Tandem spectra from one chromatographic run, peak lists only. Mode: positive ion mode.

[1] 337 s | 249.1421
249.144,1000;133.065,209;195.062,209;123.046,205;
134.176,205;178.059,185;233.109,185;135.056,181;
143.084,169;239.060,165;227.080,149;143.893,76

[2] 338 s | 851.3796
437.191,1000;438.197,355;437.279,112;440.207,97;
251.125,88;303.136,86;452.144,85;378.229,83;
183.122,80;486.060,80;682.294,78;737.250,78;
439.203,73;649.407,73

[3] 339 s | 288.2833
270.279,1000;271.283,430;271.162,137;240.265,133;
254.149,114;123.119,95;135.121,95;270.193,95;
106.090,92;226.050,88;252.233,88;253.247,88;
112.118,83;174.108,83

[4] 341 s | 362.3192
344.316,1000;326.303,376;308.295,230;345.318,227;
360.326,204;129.050,187;133.141,178;180.196,152;
227.075,152;322.177,152;323.149,149;338.051,149;
325.239,129;345.132,129

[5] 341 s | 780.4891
437.191,1000;438.193,615;364.278,219;778.463,196;
243.097,193;116.072,189;417.242,181;347.165,177;
429.286,174;273.185,170;377.142,170;418.236,170;
307.218,166;297.027,162

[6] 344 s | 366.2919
366.294,1000;154.063,513;205.052,504;195.037,495;
123.080,486;301.901,486;133.104,442;164.928,416;
308.126,416;349.227,389;364.224,380;348.246,363;
148.128,345;337.682,345

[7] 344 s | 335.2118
333.200,1000;321.317,442;333.293,423;167.108,404;
304.045,394;311.194,365;332.178,356;234.979,317;
264.929,308;136.997,298;295.096,298;258.297,288;
267.719,288;333.144,279

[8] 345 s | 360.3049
187.125,1000;202.151,961;182.033,865;352.205,846;
358.218,846;227.171,827;177.967,808;113.885,789;
218.155,769;226.940,769;279.129,731;293.147,711;
217.144,692;246.079,692

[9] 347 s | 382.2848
267.166,1000;309.095,935;213.113,803;343.139,754;
376.207,754;195.029,738;345.240,721;193.124,705;
344.124,705;285.166,672;187.032,640;238.148,640;
315.376,640;374.157,623

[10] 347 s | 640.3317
337.103,1000;437.220,1000;300.150,955;221.134,881;
282.277,865;300.290,865;336.184,821;596.431,791;
171.098,776;637.425,761;387.192,746;583.365,746;
473.250,731;638.375,717

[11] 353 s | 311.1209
142.947,1000;309.200,561;171.120,500;101.885,490;
275.278,490;221.116,459;294.218,459;143.943,449;
241.192,449;309.133,449;223.755,428;151.110,408;
263.198,408;137.060,398

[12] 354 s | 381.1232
343.128,1000;311.141,988;379.253,963;379.124,667;
379.220,617;149.135,605;181.084,543;123.044,494;
376.907,494;293.106,469;213.096,457;227.060,457;
379.167,432;251.141,407

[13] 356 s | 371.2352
255.229,1000;125.095,752;369.267,686;299.116,638;
255.890,505;354.217,486;363.207,486;123.044,467;
221.118,467;145.017,457;171.104,457;128.116,448;
311.138,448;369.294,438

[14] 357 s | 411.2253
191.071,1000;359.258,865;311.123,846;344.138,769;
408.295,769;182.092,750;265.223,750;409.240,731;
215.084,711;247.075,711;336.676,711;368.243,711;
409.193,711;93.069,693

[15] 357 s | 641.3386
343.135,1000;623.348,529;639.317,487;453.248,445;
213.043,428;409.321,428;133.104,395;415.237,395;
417.242,395;472.262,395;331.189,386;434.278,361;
509.082,361;582.349,361

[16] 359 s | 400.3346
281.249,1000;282.248,579;398.728,195;367.915,182;
372.706,179;355.210,172;135.056,166;351.156,166;
357.149,162;361.152,159;352.926,156;167.192,152;
191.066,146;362.017,146

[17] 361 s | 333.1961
318.089,1000;196.103,923;313.276,904;262.937,885;
119.094,827;315.190,808;273.129,788;331.181,769;
139.893,731;254.860,731;331.221,731;219.096,654;
218.204,615;149.055,558

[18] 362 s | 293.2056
127.120,1000;151.112,720;163.113,666;252.198,627;
149.091,533;265.058,520;291.112,520;291.207,520;
189.128,507;277.080,480;275.218,413;201.093,320;
191.168,307;260.178,267

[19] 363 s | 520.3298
517.321,1000;518.308,1000;104.116,795;363.211,615;
450.677,615;477.216,555;370.335,542;335.236,530;
124.997,518;261.116,506;110.106,494;195.081,494;
441.270,482;499.305,482

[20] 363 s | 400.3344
281.248,1000;282.251,467;213.186,261;282.280,250;
121.114,228;134.873,199;301.033,199;199.184,185;
342.685,185;219.217,181;279.155,177;298.882,177;
110.102,174;135.123,159

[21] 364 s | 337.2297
121.109,1000;318.068,882;151.113,865;317.160,831;
285.254,814;306.027,797;335.202,729;223.091,712;
233.186,712;268.201,695;334.180,678;124.908,610;
165.048,610;78.951,576

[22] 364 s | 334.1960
199.788,1000;293.211,898;280.147,797;285.301,763;
331.997,763;284.934,729;309.133,695;149.067,678;
111.142,661;319.191,627;195.084,576;123.942,542;
317.167,508;140.058,492

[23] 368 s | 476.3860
476.393,1000;283.261,284;284.265,174;369.147,174;
108.869,135;145.108,119;361.657,115;201.090,110;
199.144,106;392.162,106;106.878,101;295.187,99;
274.238,89;296.293,89

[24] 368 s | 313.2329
149.059,1000;298.307,862;105.034,851;313.236,851;
295.167,575;275.165,521;161.133,511;179.099,500;
291.244,500;296.299,489;150.067,479;275.202,458;
163.143,447;301.714,426

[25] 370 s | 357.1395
357.145,1000;296.298,163;269.252,142;313.177,115;
314.192,94;355.360,89;140.827,79;208.038,68;
340.342,68;111.077,63;330.211,63;347.180,63;
189.161,59;315.255,57

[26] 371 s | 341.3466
296.300,1000;297.302,893;123.986,602;303.105,495;
116.070,473;301.176,473;323.110,473;295.177,463;
307.264,441;163.073,376;339.187,376;279.181,366;
216.081,355;285.230,355

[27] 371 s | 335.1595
333.208,1000;305.156,575;125.093,529;332.697,448;
318.238,437;295.208,425;151.096,414;313.988,345;
332.337,276

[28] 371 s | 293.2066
293.205,1000;291.193,427;214.119,274;123.085,260;
257.147,255;259.213,255;263.201,240;255.134,216;
251.065,211;291.153,206;229.188,172;287.264,162;
277.239,157;274.229,147

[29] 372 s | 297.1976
297.202,1000;257.249,462;161.131,379;232.062,371;
91.056,348;167.102,333;278.211,318;295.222,303;
220.179,288;230.987,288;276.147,288;127.037,273;
255.226,265;282.283,258

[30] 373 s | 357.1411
357.145,1000;355.154,390;313.181,103;199.119,102;
167.159,85;296.289,83;228.080,80;333.206,80;
302.281,78;295.174,75;297.212,74;289.200,72;
269.255,71;271.250,71

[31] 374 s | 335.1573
253.214,1000;333.198,705;299.047,568;203.908,534;
225.153,534;335.155,477;150.065,466;206.122,443;
112.078,420;223.103,409;254.220,409;333.234,409;
319.119,398;127.974,352

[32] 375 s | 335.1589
253.216,1000;163.194,797;284.689,622;326.842,622;
319.073,581;333.243,541;115.056,514;273.190,500;
231.142,487;272.163,487;333.199,487;106.049,473;
254.209,459;257.010,459

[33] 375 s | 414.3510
295.257,1000;285.052,667;412.358,667;296.269,529;
348.294,529;245.133,470;360.191,461;306.093,441;
91.057,421;227.135,421;133.076,402;313.660,402;
399.082,392;107.084,382

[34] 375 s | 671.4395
357.146,1000;358.155,366;355.144,213;669.699,209;
671.442,200;145.101,162;485.333,159;541.304,159;
634.826,156;669.432,156;356.156,153;189.131,147;
337.108,147;487.314,147

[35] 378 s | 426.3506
322.310,1000;307.270,822;357.145,679;367.179,560;
373.172,548;173.015,536;308.273,524;365.156,524;
127.080,488;237.982,476;408.183,476;275.192,464;
424.327,452;314.765,440

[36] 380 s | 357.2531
105.035,1000;163.080,849;355.159,613;298.315,548;
204.124,538;282.240,473;313.188,462;355.323,462;
314.175,452;355.695,409;334.300,398;313.985,387;
314.204,387;164.083,355

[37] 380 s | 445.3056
109.066,1000;284.256,797;93.934,641;355.162,594;
135.054,578;388.349,578;425.284,547;443.074,547;
435.740,531;149.026,469;347.143,469;283.262,453;
402.170,453;408.328,453

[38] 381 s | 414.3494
414.355,1000;295.265,771;357.147,314;412.303,238;
396.257,214;398.292,214;159.112,195;171.099,195;
373.133,186;412.330,186;394.290,181;102.090,176;
223.110,171;371.164,167

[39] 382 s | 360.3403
163.079,1000;358.146,817;105.035,583;238.111,475;
301.103,433;340.280,384;250.088,367;269.056,350;
343.353,350;155.063,342;261.110,333;302.195,333;
324.192,333;342.327,325

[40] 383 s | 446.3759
444.363,1000;233.131,363;323.186,363;446.382,356;
334.715,315;283.257,294;381.080,294;149.135,274;
273.123,253;400.236,253;444.174,253;302.188,247;
331.211,247;335.214,233

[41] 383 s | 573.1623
409.236,1000;283.256,907;213.066,829;121.096,719;
345.217,703;399.240,656;413.374,656;571.336,656;
365.136,625;554.159,610;104.981,594;158.988,578;
535.397,578;531.246,547

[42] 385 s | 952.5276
283.263,1000;402.358,633;284.266,308;403.366,286;
336.227,128;605.370,123;343.260,116;803.531,106;
301.181,103;373.152,103;281.080,101;375.909,101;
404.371,101;383.246,99

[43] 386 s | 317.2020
216.037,1000;220.220,818;105.034,800;277.183,782;
132.098,745;149.061,672;191.015,654;303.126,618;
248.122,600;315.181,600;315.252,545;275.159,436

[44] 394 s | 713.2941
365.136,1000;366.137,821;367.141,684;371.163,339;
368.145,169;373.163,130;711.453,101;372.167,100;
389.162,100;713.304,96;366.957,83;133.108,81;
570.723,74;161.097,66

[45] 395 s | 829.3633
487.231,1000;488.231,165;363.242,118;335.218,82;
825.566,82;162.055,80;569.407,80;558.794,79;
691.402,79;489.225,77;827.460,77;469.266,74;
269.183,71;813.544,70

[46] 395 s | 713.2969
365.137,1000;371.160,704;366.138,520;711.439,408;
107.086,352;349.188,352;367.136,341;372.157,324;
709.434,296;366.191,279;196.181,262;423.324,262;
171.122,257;368.153,257

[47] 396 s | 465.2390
385.292,1000;386.294,243;442.193,134;419.185,121;
443.208,115;463.262,88;200.991,85;344.985,80;
373.721,80;217.203,73;228.219,70;424.328,70;
212.997,68;449.351,68

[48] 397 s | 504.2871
504.293,1000;283.260,232;102.091,135;311.292,115;
420.157,87;283.726,80;266.882,72;267.152,71;
339.153,71;380.298,71;267.211,70;146.119,67;
370.661,67;438.844,67

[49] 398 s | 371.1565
371.161,1000;329.194,146;328.197,129;283.265,119;
369.164,108;369.264,80;346.102,69;184.966,66;
346.207,62;175.055,61;327.205,58;347.210,58;
227.068,55;164.846,54

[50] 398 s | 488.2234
410.319,1000;408.346,871;419.178,852;486.333,751;
407.335,723;257.242,704;222.963,685;365.156,658;
442.190,658;383.277,584;364.243,528;408.154,519;
239.137,500;255.213,500

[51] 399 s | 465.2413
385.290,1000;386.295,224;463.293,204;188.100,138;
150.121,119;195.877,112;385.072,108;435.149,108;
424.163,101;355.075,99;178.976,97;395.246,97;
459.106,97;419.169,92

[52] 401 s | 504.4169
407.335,1000;91.053,591;324.322,584;311.290,445;
314.143,416;458.194,401;107.088,394;502.297,380;
158.970,372;186.825,365;201.050,365;327.216,365;
312.285,350;239.148,343

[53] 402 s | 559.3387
371.242,1000;415.236,751;541.329,738;397.222,638;
416.230,564;557.348,477;372.242,456;283.214,443;
499.338,423;542.338,409;219.140,396;542.370,376;
525.331,362;559.341,362

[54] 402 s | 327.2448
327.249,1000;161.095,575;325.332,332;325.233,292;
217.197,265;171.012,226;325.282,226;131.093,203;
146.066,199;135.044,195;271.234,195;284.114,195;
179.139,190;163.097,177

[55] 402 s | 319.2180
317.209,1000;264.177,495;245.230,421;267.936,389;
311.713,389;212.863,358;301.219,337;245.071,326;
317.680,95

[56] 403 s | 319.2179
317.205,1000;295.721,463;261.123,369;279.205,358;
307.759,348;123.119,316;316.189,295;98.095,263;
317.326,253

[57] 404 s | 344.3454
163.076,1000;344.348,883;342.274,350;80.998,343;
342.306,343;120.064,328;164.070,328;234.080,328;
326.262,328;291.064,299;327.191,299;328.344,299;
109.006,292;240.234,292

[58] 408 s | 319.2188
152.140,1000;244.078,891;207.204,826;225.987,761;
316.257,761;317.160,761;122.101,717;237.874,696;
281.164,696;211.214,674;317.192,652;121.098,609;
183.098,609;303.150,609

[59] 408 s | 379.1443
249.148,1000;373.279,945;358.225,926;130.174,889;
319.214,833;372.775,833;121.102,778;179.123,740;
306.093,722;209.154,685;295.178,648;227.138,630;
354.161,611;363.325,611

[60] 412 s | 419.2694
417.375,1000;416.371,465;188.109,192;311.300,189;
380.753,186;312.299,169;334.074,145;229.110,142;
84.992,137;313.314,137;377.212,137;161.106,134;
239.159,134;283.267,134

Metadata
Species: Homo sapiens
Mass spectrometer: maXis
Extract: ethanol-water (1:1)
Clinical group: healthy
Method: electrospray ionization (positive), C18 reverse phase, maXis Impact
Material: skin swab
Data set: 3D molecular analysis of skin surface -man -Woman. MS/MS Data
MassIVE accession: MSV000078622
